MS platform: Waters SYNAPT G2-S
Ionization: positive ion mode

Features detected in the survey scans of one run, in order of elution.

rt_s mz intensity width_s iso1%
702 828.629 5.4e2 96 -
702 232.169 4.2e2 56 -
702 148.112 3.7e2 73 -
706 760.219 1.1e3 28 -
706 847.658 6.7e2 33 -
706 824.723 5.8e2 63 -
706 577.125 5.1e2 108 -
706 416.036 4.9e2 101 -
706 245.136 4.1e2 53 -
706 327.966 4.0e2 91 -
706 549.487 3.8e2 112 -
709 357.067 1.0e3 157 -
709 836.735 9.8e2 20 -
709 803.654 7.5e2 45 -
709 209.012 5.6e2 73 -
709 164.118 4.7e2 172 -
709 139.087 3.7e2 152 -
714 828.676 1.6e3 145 -
714 842.693 1.3e3 36 -
714 791.687 1.2e3 28 -
714 732.616 1.2e3 23 -
714 759.218 1.1e3 28 -
714 741.594 1.1e3 32 -
714 803.666 1.1e3 64 -
714 816.687 1.1e3 68 -
714 469.328 1.1e3 15 -
714 753.599 1.0e3 23 63
714 840.703 9.2e2 12 -
714 844.716 8.8e2 45 -
714 713.603 7.4e2 60 -
714 841.624 7.3e2 53 -
714 289.153 7.2e2 53 -
714 799.676 6.4e2 28 58
714 801.600 6.4e2 56 -
714 827.635 6.2e2 109 -
714 519.403 6.0e2 88 -
714 233.077 5.8e2 88 -
714 775.589 5.6e2 41 -
714 817.657 5.4e2 53 -
714 187.095 5.1e2 242 -
714 293.209 5.1e2 36 -
714 248.059 4.7e2 84 -
714 703.582 4.7e2 97 -
714 787.677 4.1e2 32 -
714 178.134 3.8e2 33 -
714 153.103 3.8e2 81 -
714 155.155 3.7e2 64 -
714 783.604 3.6e2 25 -
714 307.186 3.5e2 45 -
714 767.609 3.3e2 35 -
714 653.140 3.2e2 76 -
714 191.001 3.2e2 45 -
714 192.138 2.9e2 144 -
714 833.666 2.9e2 36 -
714 223.027 2.8e2 33 -
717 816.702 1.6e3 20 75
717 727.582 1.3e3 23 67
717 838.653 1.1e3 23 -
717 740.635 8.5e2 40 -
717 722.627 8.3e2 32 72
717 815.683 8.3e2 48 -
717 324.986 7.8e2 125 -
717 813.602 7.7e2 40 -
717 748.647 7.5e2 16 -
717 773.659 7.4e2 16 -
717 807.691 7.2e2 45 -
717 847.730 7.0e2 28 -
717 293.172 6.7e2 45 -
717 837.637 6.7e2 56 -
717 841.641 6.3e2 36 -
717 839.711 6.3e2 45 -
717 831.665 6.0e2 76 -
717 399.249 5.9e2 91 -
717 727.659 5.7e2 28 -
717 808.737 5.7e2 36 -
717 755.554 5.5e2 160 -
717 682.612 5.3e2 152 -
717 279.193 5.3e2 45 -
717 837.615 5.1e2 32 -
717 683.616 4.8e2 28 -
717 373.219 4.8e2 132 -
717 842.676 4.7e2 41 -
717 814.675 4.7e2 80 -
717 761.566 4.6e2 36 -
717 265.019 4.3e2 109 -
717 201.111 4.0e2 97 -
717 101.071 3.8e2 89 -
717 402.981 3.6e2 45 -
717 757.593 3.3e2 33 -
722 431.086 8.4e2 91 -
722 579.527 4.4e2 84 -
722 761.579 3.6e2 63 -
722 175.098 3.0e2 48 -
725 356.070 1.6e3 164 -
725 326.965 1.1e3 213 -
725 272.153 3.5e2 25 -
725 429.317 3.5e2 56 -
730 174.128 1.8e3 254 -
730 221.084 8.8e2 165 -
730 223.063 4.5e2 32 -
730 814.619 3.7e2 28 -
734 834.235 2.1e3 109 -
734 794.676 9.7e2 40 -
734 773.601 8.4e2 33 -
734 218.108 7.6e2 181 -
734 308.025 6.5e2 160 -
734 775.604 5.9e2 43 -
734 816.670 5.5e2 144 -
734 801.592 4.9e2 36 -
734 811.723 3.9e2 32 -
737 838.665 6.7e2 69 -
737 255.121 4.9e2 63 -
737 775.646 4.8e2 48 -
742 786.628 1.9e3 96 -
742 430.089 9.4e2 81 -
742 828.664 8.7e2 45 -
742 774.616 8.3e2 45 -
742 753.686 6.9e2 20 -
742 810.704 5.4e2 40 -
742 226.158 4.7e2 148 -
742 151.098 3.9e2 85 -
742 305.157 3.5e2 68 -
745 830.691 1.1e3 93 -
745 271.151 1.0e3 109 -
745 815.616 7.8e2 101 -
745 355.152 6.9e2 23 -
745 285.203 5.1e2 65 -
745 172.152 4.7e2 177 -
745 809.626 4.4e2 35 -
745 796.610 4.1e2 65 -
745 790.672 3.5e2 25 -
750 354.284 1.3e3 254 -
750 796.698 1.2e3 91 -
750 822.712 1.1e3 16 -
750 766.656 1.1e3 81 -
750 815.652 5.7e2 56 -
750 243.942 3.1e2 35 -
754 342.017 1.2e3 165 -
754 847.718 1.1e3 117 -
754 755.651 8.1e2 60 50
754 297.045 7.0e2 160 -
754 821.701 6.8e2 96 -
754 703.542 6.2e2 104 -
754 848.672 6.0e2 68 -
754 846.657 3.9e2 65 -
754 550.489 3.0e2 28 -
758 826.662 1.8e3 20 -
758 163.098 7.6e2 245 -
758 769.667 5.4e2 48 -
758 190.097 5.1e2 136 -
758 329.192 4.9e2 65 -
758 717.562 3.8e2 36 -
758 547.434 3.4e2 52 -
762 782.682 8.3e2 93 -
762 836.234 8.1e2 110 -
762 797.694 7.9e2 68 -
762 839.626 7.3e2 63 49
762 839.743 4.7e2 52 -
762 793.681 4.6e2 45 -
762 248.058 3.2e2 28 -
762 417.034 2.7e2 23 -
765 138.103 1.2e3 249 -
765 332.331 7.3e2 141 -
765 761.622 7.0e2 113 -
765 370.355 6.7e2 56 -
765 746.604 6.2e2 35 -
765 833.699 6.1e2 33 -
765 775.620 5.9e2 28 -
765 574.490 5.8e2 77 -
765 577.128 3.8e2 28 -
765 214.253 3.0e2 41 -
770 591.495 1.4e3 43 34
770 754.653 1.4e3 88 36
770 710.628 1.1e3 40 -
770 813.694 1.0e3 37 -
770 618.515 1.0e3 40 -
770 801.602 9.5e2 57 -
770 740.679 8.9e2 40 -
770 740.639 8.9e2 43 -
770 781.671 8.7e2 89 -
770 400.984 8.5e2 152 -
770 822.637 5.5e2 28 -
770 279.231 5.4e2 63 -
770 817.670 5.4e2 65 -
770 848.719 5.3e2 28 -
770 631.564 4.9e2 28 -
770 748.640 4.2e2 43 -
770 307.187 3.6e2 56 -
770 495.439 3.3e2 32 -
774 797.628 2.1e3 40 -
774 765.676 2.0e3 53 -
774 739.660 1.9e3 35 64
774 779.691 1.6e3 37 -
774 768.673 1.4e3 28 -
774 724.645 1.4e3 40 -
774 711.628 1.2e3 33 -
774 600.504 1.1e3 65 -
774 754.644 1.1e3 45 -
774 684.613 1.0e3 28 -
774 297.240 9.9e2 37 -
774 797.705 9.8e2 56 -
774 795.690 9.6e2 45 -
774 445.222 9.3e2 20 -
774 822.715 8.9e2 53 -
774 355.285 8.5e2 93 -
774 509.454 5.8e2 28 -
774 782.719 4.9e2 40 -
774 823.678 4.2e2 33 -
774 114.092 4.1e2 265 -
774 250.178 3.6e2 37 -
778 750.658 1.2e3 40 47
778 236.167 1.1e3 237 -
778 670.595 1.0e3 48 -
778 808.697 8.4e2 129 -
778 824.733 6.3e2 63 -
778 838.644 6.2e2 16 -
778 827.708 5.9e2 60 -
778 794.718 4.5e2 17 -
778 465.394 4.4e2 32 -
778 550.628 4.3e2 88 -
778 783.686 4.2e2 93 -
782 726.657 1.9e3 45 45
782 780.667 1.6e3 57 -
782 187.126 1.1e3 125 -
782 768.662 1.0e3 52 -
782 808.731 6.8e2 25 -
782 747.583 5.3e2 28 -
782 793.667 4.8e2 40 -
782 193.133 4.4e2 132 -
782 101.071 4.4e2 25 -
782 631.493 3.7e2 45 -
787 601.515 1.6e3 85 52
787 794.686 1.5e3 53 -
787 820.698 1.5e3 28 -
787 806.683 1.3e3 48 -
787 836.729 1.3e3 52 68
787 832.700 1.3e3 63 -
787 834.721 1.2e3 29 -
787 549.485 1.2e3 43 -
787 762.658 9.8e2 20 58
787 829.726 9.1e2 20 -
787 809.701 8.3e2 63 -
787 103.076 7.6e2 120 -
787 551.502 7.5e2 48 -
787 838.752 6.6e2 53 -
787 848.645 6.2e2 52 -
787 820.733 6.0e2 52 -
787 651.143 5.9e2 197 -
787 773.661 5.7e2 33 -
787 795.608 5.7e2 89 -
787 521.454 5.4e2 20 -
787 769.589 5.4e2 40 -
787 439.377 5.3e2 36 -
787 703.582 5.2e2 68 -
787 804.672 4.7e2 88 -
787 821.715 4.7e2 28 -
787 149.023 4.6e2 28 -
787 833.687 3.7e2 25 -
787 451.379 3.4e2 23 -
790 813.651 2.2e3 93 81
790 146.981 1.5e3 250 -
790 771.610 1.4e3 45 -
790 834.709 1.3e3 61 -
790 573.485 1.2e3 60 -
790 792.697 1.2e3 33 -
790 724.634 1.1e3 43 66
790 315.177 1.0e3 242 -
790 712.637 9.0e2 53 -
790 766.682 8.7e2 35 -
790 613.479 8.4e2 20 -
790 833.654 8.2e2 28 -
790 810.716 8.1e2 43 -
790 676.555 8.1e2 56 -
790 503.106 7.2e2 63 -
790 701.567 7.1e2 40 -
790 849.734 6.9e2 104 -
790 753.602 5.8e2 32 -
790 733.623 5.3e2 35 -
790 597.487 4.7e2 32 -
794 787.637 2.0e3 93 53
794 339.157 2.0e3 12 -
794 213.111 1.9e3 262 -
794 844.706 1.9e3 61 -
794 821.622 1.6e3 73 -
794 261.110 1.6e3 44 -
794 822.626 1.5e3 15 -
794 335.124 1.3e3 37 -
794 845.657 1.2e3 17 -
794 716.585 1.0e3 17 -
794 311.255 9.6e2 60 -
794 746.631 8.4e2 37 -
794 787.677 7.8e2 17 -
794 846.675 7.2e2 96 -
794 826.705 6.9e2 40 -
794 761.605 6.8e2 25 -
794 835.639 6.5e2 125 -
794 239.089 5.4e2 49 -
794 803.635 5.4e2 40 -
794 185.114 5.1e2 53 -
794 787.609 4.8e2 53 -
798 148.087 1.9e3 37 -
798 231.123 1.9e3 20 -
798 110.071 1.9e3 12 -
798 150.103 7.2e2 262 -
798 704.543 6.6e2 29 -
798 842.654 6.5e2 29 -
798 177.113 5.5e2 269 -
798 176.118 4.7e2 57 -
802 121.040 1.4e3 13 -
802 216.125 1.3e3 17 -
802 133.064 1.0e3 29 -
802 107.061 6.0e2 116 -
807 204.889 1.8e3 13 -
807 112.967 1.7e3 25 -
807 220.861 1.7e3 13 -
807 156.890 1.6e3 25 -
807 213.889 6.5e2 20 -
807 127.980 5.8e2 28 -
807 125.964 4.0e2 33 -
810 142.977 1.9e3 13 -
810 111.969 1.5e3 33 -
810 137.965 6.7e2 28 -
815 108.962 1.0e3 23 -
815 109.970 8.0e2 20 -
815 197.916 6.2e2 28 -
815 177.958 3.3e2 43 -
815 212.919 2.6e2 28 -
818 144.992 1.2e3 36 -
818 104.009 3.8e2 31 -
818 192.940 3.7e2 23 -
822 220.112 3.5e2 23 -
827 135.992 4.9e2 59 -
827 201.927 2.4e2 52 -
830 219.898 5.6e2 56 -
830 297.875 3.1e2 41 -
830 146.952 2.0e2 28 -
830 151.947 1.7e2 28 -
835 209.939 1.1e3 55 -
835 138.990 6.7e2 32 -
835 288.919 5.6e2 64 -
835 190.946 3.0e2 28 -
838 262.858 5.5e2 43 -
838 177.902 3.8e2 28 -
838 327.908 2.5e2 44 -
843 179.991 8.7e2 52 -
843 247.894 8.6e2 44 -
843 222.959 7.8e2 36 -
843 188.938 6.4e2 44 -
843 192.931 5.7e2 36 -
843 367.826 5.1e2 36 -
843 243.900 3.7e2 55 -
843 228.890 3.0e2 20 -
843 185.929 2.7e2 32 -
843 196.410 2.5e2 20 -
843 177.127 2.5e2 52 -
843 348.887 2.4e2 44 -
843 246.865 2.3e2 28 -
843 408.853 2.2e2 36 -
843 340.836 1.4e2 24 -
846 117.935 1.4e3 55 -
846 172.977 8.3e2 36 -
846 149.907 8.0e2 44 -
846 196.912 7.5e2 49 -
846 182.059 6.6e2 52 -
846 287.916 5.9e2 59 -
846 193.916 5.7e2 63 -
846 251.899 4.5e2 47 -
846 439.794 2.7e2 36 -
846 269.876 2.2e2 36 -
850 173.930 4.4e2 64 -
850 339.827 2.5e2 23 -
850 198.930 2.3e2 39 -
850 193.133 2.2e2 32 -
850 226.926 1.4e2 15 -
854 149.928 3.2e2 31 -
854 414.273 2.9e2 47 -
854 295.869 2.7e2 47 -
854 379.824 2.3e2 43 -
854 110.961 1.9e2 31 -
854 267.876 1.9e2 28 -
858 375.852 5.9e2 36 -
858 247.888 5.1e2 16 -
858 290.859 3.8e2 49 -
858 206.948 2.6e2 40 -
858 156.963 2.6e2 31 -
858 228.893 2.4e2 39 -
858 345.852 1.7e2 44 -
858 295.837 1.3e2 24 -
862 141.985 3.5e2 24 -
862 193.945 2.8e2 16 -
866 186.922 2.0e2 36 -
871 276.885 2.1e2 36 -
871 185.892 1.5e2 39 -
871 227.950 1.4e2 32 -
874 258.966 1.9e2 47 -
